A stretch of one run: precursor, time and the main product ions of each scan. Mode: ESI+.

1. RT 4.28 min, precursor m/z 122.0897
79.0439 76
105.0358 69
105.0622 999
106.0647 156
107.0725 49
122.0903 349

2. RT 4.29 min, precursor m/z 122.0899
103.0325 40
103.0509 31
105.0619 999
106.0681 135
112.9400 31
119.0218 51
122.0898 231

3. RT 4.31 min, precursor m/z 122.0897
77.0304 44
88.0184 107
105.0626 999
106.0688 102
122.0884 373

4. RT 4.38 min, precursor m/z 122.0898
79.0465 35
94.0614 56
105.0622 999
106.0664 196
113.9548 28
117.9536 31
122.0904 195

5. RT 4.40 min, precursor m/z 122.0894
79.0440 93
90.9368 23
98.0147 38
103.0097 27
103.0471 58
105.0311 17
105.0618 999
106.0667 121
106.9847 25
122.0904 207

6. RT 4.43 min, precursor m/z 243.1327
84.0340 113
120.0577 85
159.1096 88
162.0173 88
195.0868 85
197.1142 106
209.0402 124
218.9902 99
219.0225 124
243.1314 999

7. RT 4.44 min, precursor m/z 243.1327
84.9532 83
98.0911 77
115.9720 109
116.9806 77
164.9784 121
166.9723 80
177.9783 77
192.9536 99
210.9788 83
243.1311 999

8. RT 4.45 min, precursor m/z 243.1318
98.0598 69
113.0594 69
120.0747 174
151.0554 95
154.0683 66
165.1599 66
173.0038 66
210.0833 111
219.9932 69
243.1344 999

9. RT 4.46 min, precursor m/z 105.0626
79.0438 150
80.0490 107
92.0121 67
103.0443 57
105.0630 999

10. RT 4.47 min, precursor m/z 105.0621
87.9413 166
88.0187 55
103.0474 102
105.0613 999

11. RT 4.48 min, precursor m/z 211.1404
86.0888 113
87.0913 61
98.0506 71
98.0638 86
143.9886 65
154.0670 68
183.1480 52
195.0711 48
196.0196 48
211.1411 999

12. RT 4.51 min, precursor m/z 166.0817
84.9515 192
107.0402 38
120.0737 999
121.0754 104
137.9622 38
139.1141 46
147.0407 40
152.0526 38
161.9966 49
166.0813 233

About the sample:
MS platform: maXis
Run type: blank
Method: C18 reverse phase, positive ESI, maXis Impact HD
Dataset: HMP cultures full set
Accession: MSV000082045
